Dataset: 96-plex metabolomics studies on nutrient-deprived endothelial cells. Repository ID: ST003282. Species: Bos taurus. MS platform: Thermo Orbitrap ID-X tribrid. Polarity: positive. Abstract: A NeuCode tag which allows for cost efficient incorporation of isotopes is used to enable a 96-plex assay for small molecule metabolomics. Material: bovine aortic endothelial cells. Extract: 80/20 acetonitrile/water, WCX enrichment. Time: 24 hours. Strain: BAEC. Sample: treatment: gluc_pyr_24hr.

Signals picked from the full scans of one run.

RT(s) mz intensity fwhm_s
1337 220.300 1.9e5 4
1337 218.313 1.7e5 3
1338 229.271 2.8e5 15
1338 228.297 1.4e5 9
1338 217.301 4.0e5 14
1338 217.286 3.0e5 9
1338 218.312 2.4e5 13
1338 215.285 2.0e5 16
1338 223.222 1.5e5 3
1338 218.237 1.0e5 9
1339 228.276 1.6e5 21
1339 224.271 1.0e5 5
1339 219.310 2.5e5 19
1339 215.298 2.5e5 9
1339 218.247 2.0e5 9
1340 229.280 2.1e5 20
1340 227.261 1.9e5 10
1340 223.332 1.2e5 5
1340 224.267 9.8e4 9
1340 216.141 3.2e5 10
1340 222.329 2.9e5 15
1340 217.287 2.4e5 4
1340 214.276 2.0e5 10
1340 218.301 1.8e5 16
1340 216.294 1.8e5 6
1340 217.313 1.8e5 10
1340 219.229 1.3e5 22
1340 217.310 1.3e5 8
1340 215.292 1.2e5 11
1340 219.299 1.2e5 16
1340 223.348 9.7e4 4
1341 222.317 2.5e5 15
1341 227.256 1.7e5 18
1341 227.253 1.1e5 6
1341 218.304 4.1e5 16
1341 218.319 3.3e5 17
1341 215.255 1.5e5 13
1341 220.238 1.4e5 10
1341 216.298 1.0e5 8
1342 226.255 1.3e5 4
1342 222.218 1.1e5 11
1342 220.319 9.1e5 18
1342 221.311 7.9e5 18
1342 217.303 4.8e5 4
1342 217.275 2.4e5 4
1342 214.261 1.4e5 18
1342 219.293 1.2e5 18
1343 222.326 3.9e5 22
1343 228.291 2.8e5 26
1343 230.277 2.1e5 22
1343 230.286 1.6e5 7
1343 223.264 1.5e5 5
1343 222.216 1.4e5 11
1343 222.339 1.4e5 11
1343 229.274 1.4e5 7
1343 224.251 1.2e5 9
1343 220.314 4.2e5 7
1343 218.298 2.2e5 18
1343 215.299 2.1e5 4
1343 222.341 1.6e5 17
1343 220.235 1.5e5 8
1343 215.273 1.0e5 20
1344 229.271 3.2e5 14
1344 223.222 1.7e5 10
1344 228.298 1.5e5 9
1344 228.295 1.5e5 13
1344 223.266 9.8e4 6
1344 219.242 5.2e5 21
1344 218.316 3.9e5 10
1344 220.323 3.5e5 19
1344 219.317 3.3e5 14
1344 216.294 1.6e5 7
1344 218.232 1.6e5 4
1344 217.298 1.2e5 16
1344 215.306 1.1e5 4
1345 226.267 2.1e5 11
1345 227.291 9.8e4 8
1345 222.260 4.5e5 22
1345 216.307 2.6e5 9
1345 218.311 2.0e5 10
1345 216.283 1.0e5 16
1346 229.280 1.8e5 4
1346 227.261 1.7e5 5
1346 215.279 2.8e5 19
1346 217.286 2.1e5 11
1346 216.280 1.7e5 20
1346 218.247 1.6e5 5
1346 217.313 1.6e5 9
1346 220.305 1.4e5 17
1346 222.292 1.1e5 22
1347 225.249 1.2e5 20
1347 223.332 1.1e5 9
1347 216.141 2.4e5 4
1347 222.342 1.3e5 8
1348 227.271 1.7e5 7
1349 227.285 1.6e5 8
1349 229.281 1.4e5 7
1349 224.270 1.1e5 7
1349 217.302 2.2e5 9
1349 216.307 2.0e5 10
1349 219.169 1.0e5 23
1349 220.329 1.0e5 7
1350 215.298 2.0e5 13
1351 218.232 1.9e5 32
1353 224.252 1.0e5 7
1353 221.317 8.9e5 2
1353 217.275 3.1e5 13
1353 219.319 1.6e5 9
1354 221.335 6.6e5 2
1354 218.247 1.5e5 5
1355 228.298 1.0e5 10
1355 221.317 7.1e5 2
1355 218.227 7.1e5 7
1355 214.282 1.3e5 5
1356 227.256 2.3e5 15
1356 216.141 2.1e5 10
1356 223.264 1.0e5 5
1357 220.245 7.2e5 2
1358 227.256 1.7e5 4
1358 217.226 1.4e5 5
1359 221.252 6.1e5 5
1359 220.245 5.7e5 6
1359 217.275 2.7e5 4
1359 214.282 1.0e5 8
1360 221.311 2.5e5 4
1360 217.151 1.0e5 9
1363 222.254 1.5e5 6
1363 221.254 1.4e5 1
1364 227.256 1.3e5 9
1365 222.254 1.5e5 9
1365 217.275 3.4e5 6
1366 217.226 1.4e5 5
1366 219.236 1.3e5 29
1367 219.238 1.2e5 25
1374 217.226 1.4e5 6
1379 216.141 1.3e5 9
1402 216.141 1.1e5 15
1410 216.141 1.1e5 4
1411 212.116 2.1e5 5
1419 212.116 2.1e5 5
1419 216.141 1.1e5 14
1423 212.116 2.1e5 6
1452 211.220 1.0e5 30
1455 212.224 1.2e5 5
1547 195.210 7.6e5 11
1547 194.206 1.9e5 4
1552 194.206 1.4e5 6
1553 195.211 5.1e5 13
1553 194.206 1.6e5 11
1565 195.210 2.9e5 10
1566 195.216 1.5e5 18
1580 186.235 1.4e5 9
1581 187.234 1.3e5 9
1581 187.256 1.3e5 20
1581 186.228 1.0e5 6
1582 187.232 1.1e5 11
1583 192.273 2.1e5 4
1583 192.263 1.1e5 4
1584 186.250 1.3e5 17
1588 187.256 1.6e5 6
1589 186.250 1.4e5 4
1589 193.194 1.2e5 4
1589 188.705 9.9e4 3
1589 194.200 9.8e4 4
1589 188.201 9.8e4 3
1594 186.230 2.2e5 4
1594 186.229 1.4e5 6
1595 188.706 1.2e5 3
1595 188.200 1.1e5 3
1595 188.702 1.0e5 3
1595 188.705 1.0e5 3
1595 188.202 1.4e5 3
1595 188.703 1.1e5 3
1596 187.233 1.6e5 12
1600 186.250 3.3e5 13
1601 188.703 1.9e5 3
1601 188.702 1.4e5 3
1601 188.211 1.3e5 3
1601 188.715 1.3e5 3
1602 188.207 1.5e5 3
1602 188.214 1.1e5 3
1602 188.714 1.0e5 3
1603 188.204 1.9e5 3
1603 187.698 1.8e5 19
1603 188.206 1.7e5 3
1603 188.212 1.7e5 3
1603 187.233 1.4e5 8
1603 186.199 1.0e5 17
1603 187.194 1.3e5 21
1606 186.250 3.9e5 4
1606 187.196 2.3e5 13
1606 187.197 2.2e5 11
1606 187.707 2.1e5 6
1606 187.697 1.8e5 22
1606 186.697 1.7e5 9
1606 187.204 1.6e5 13
1606 185.217 1.6e5 3
1606 185.688 1.5e5 13
1606 186.189 1.5e5 14
1606 186.192 1.5e5 15
1606 187.193 1.3e5 23
1606 186.187 1.2e5 13
1606 186.198 1.0e5 19
1607 188.211 2.4e5 3
1607 188.702 1.9e5 3
1607 187.705 1.8e5 7
1607 186.701 1.6e5 9
1607 186.190 1.4e5 14
1607 186.703 1.2e5 11
1607 188.719 1.1e5 3
1607 187.692 1.0e5 8
1608 188.200 2.9e5 3
1608 188.707 2.8e5 3
1608 188.714 2.1e5 3
1608 188.710 2.0e5 3
1608 188.713 2.0e5 3
1608 187.195 1.8e5 15
1608 186.689 1.7e5 6
1608 188.208 1.7e5 3
1608 186.192 1.7e5 8
1608 187.206 1.5e5 7
1608 187.710 1.5e5 11
1608 188.699 1.5e5 3
1608 188.711 1.4e5 3
1608 185.687 1.3e5 14
1608 185.689 1.3e5 5
1608 188.214 1.3e5 3
1608 188.695 1.3e5 3
1608 188.194 1.3e5 3
1608 188.193 1.2e5 3
1608 185.695 1.2e5 6
1608 187.187 1.2e5 11
1608 188.696 1.2e5 3
1608 186.195 1.1e5 13
1608 187.711 1.1e5 7
1608 187.188 1.1e5 5
1608 187.712 1.0e5 5
1608 186.200 1.0e5 8
1608 185.218 9.9e4 3
1609 187.257 3.9e5 17
1609 188.202 3.3e5 3
1609 187.699 3.2e5 8
1609 187.701 2.8e5 9
1609 188.199 2.6e5 3
1609 186.693 2.2e5 11
1609 186.695 2.1e5 9
1609 187.199 1.9e5 8
1609 185.690 1.8e5 2
1609 186.200 1.7e5 3
1609 187.202 1.7e5 11
1609 186.691 1.7e5 13
1609 186.203 1.3e5 3
1609 186.704 1.3e5 8
1609 186.201 1.3e5 3
1609 185.698 1.2e5 6
1609 187.693 1.1e5 6
1609 185.697 1.1e5 8
1609 187.191 1.1e5 19
1609 185.694 1.0e5 13
1609 195.207 1.6e5 6
1611 195.208 1.4e5 10
1613 191.230 1.1e5 4
1614 195.216 1.7e5 4
1616 194.242 1.1e5 8
1616 192.205 1.3e5 3
1616 193.203 1.2e5 3
1618 187.257 3.6e5 17
1618 191.232 1.2e5 4
1619 190.203 1.5e5 22
1621 186.250 3.8e5 17
1621 187.186 1.9e5 7
1621 190.203 1.9e5 7
1621 187.688 1.4e5 9
1621 186.682 1.3e5 4
1621 185.678 1.1e5 12
1621 184.682 1.0e5 5
1621 191.219 2.6e5 8
1621 187.184 1.6e5 9
1621 191.213 1.5e5 7
1621 191.227 1.5e5 5
1621 184.688 1.3e5 8
1621 192.731 1.1e5 7
1622 188.191 1.6e5 11
1622 186.180 1.5e5 8
1622 188.188 1.2e5 5
1623 191.230 2.2e5 4
1623 191.228 1.9e5 5
1623 190.708 1.8e5 6
1623 192.224 1.6e5 6
1624 187.691 3.1e5 12
1624 189.700 2.3e5 8
1624 188.190 1.1e5 10
1624 191.715 1.0e5 5
1625 192.237 1.2e5 6
1626 192.225 2.1e5 11
1626 184.679 1.3e5 8
1626 187.254 1.2e5 4
1626 187.694 7.6e5 47
1626 185.194 2.2e5 3
1626 194.242 1.6e5 4
1626 195.216 1.4e5 4
1627 186.688 3.2e5 11
1628 191.228 1.7e5 5
1628 188.691 1.3e5 6
1628 191.233 1.1e5 5
1628 192.732 1.1e5 10
1628 191.235 1.1e5 8
1629 186.180 2.0e5 8
1629 189.195 1.2e5 13
1630 195.216 1.1e5 4
1630 187.187 2.3e5 11
1630 187.688 1.8e5 8
1630 191.209 1.3e5 20
1631 187.688 3.6e5 14
1631 191.720 3.5e5 15
1631 191.231 2.9e5 4
1631 191.209 1.4e5 23
1631 190.704 1.3e5 14
1632 186.691 7.0e5 27
1632 195.224 5.4e5 6
1632 191.226 4.0e5 4
1632 186.682 3.3e5 11
1632 190.707 2.3e5 19
1632 191.233 1.6e5 4
1632 191.712 1.2e5 5
1632 191.235 1.1e5 5
1633 188.694 2.6e5 13
1633 191.714 1.3e5 13
1634 194.218 2.6e5 9
1634 193.214 1.3e5 6
1634 195.225 6.8e5 9
1634 195.226 3.6e5 12
1635 190.212 9.1e5 25
1635 189.706 7.2e5 21
1635 191.219 7.1e5 23
1635 191.721 5.7e5 13
1635 191.218 4.2e5 28
1635 189.700 4.1e5 11
1635 188.191 3.9e5 11
1635 193.211 2.3e5 10
1635 193.214 1.9e5 5
1635 184.674 1.8e5 5
1635 184.678 1.7e5 21
1635 192.737 1.7e5 16
1635 184.684 1.7e5 5
1635 189.201 6.9e5 28
1635 188.193 6.9e5 7
1635 189.702 6.4e5 19
1635 191.215 3.7e5 11
1635 192.223 3.2e5 16
1635 190.706 3.0e5 7
1635 184.678 2.2e5 5
1635 192.217 2.1e5 6
1635 193.209 1.5e5 5
1635 195.221 1.5e5 9
1635 192.216 1.1e5 4
1637 186.684 6.0e5 20
1637 186.180 3.4e5 14
1637 188.190 3.3e5 6
1637 184.680 3.1e5 11
1637 190.715 7.0e5 15
1637 191.230 4.8e5 5
1637 190.205 4.7e5 21
1637 190.205 4.5e5 16
1637 188.694 4.5e5 28
1637 192.225 4.3e5 6
1637 190.203 3.3e5 9
1637 191.233 2.4e5 5
1637 191.227 2.4e5 5
1638 191.220 8.3e5 15
1638 189.204 8.2e5 19
1638 188.696 7.7e5 19
1638 189.704 6.3e5 24
1638 185.185 6.1e5 15
1638 191.216 5.8e5 12
1638 188.695 5.7e5 9
1638 185.183 4.7e5 17
1638 185.182 4.1e5 15
1638 191.720 3.6e5 19
1638 191.210 3.1e5 14
1638 187.211 3.0e5 5
1638 185.683 2.9e5 23
1638 184.690 2.7e5 11
1638 192.234 2.6e5 6
1638 191.209 2.3e5 6
1638 185.178 2.2e5 5
1638 191.713 2.2e5 9
1638 185.674 1.9e5 11
1638 192.739 1.5e5 9
1639 192.227 2.8e5 6
1639 191.723 5.9e5 20
1639 192.731 2.0e5 9
1640 189.719 9.6e5 34
1640 187.194 8.7e5 30
1640 190.712 5.2e5 27
1640 186.683 3.6e5 19
1640 185.677 2.4e5 5
1640 189.697 2.3e5 13
1640 191.715 2.3e5 5
1640 192.739 2.3e5 6
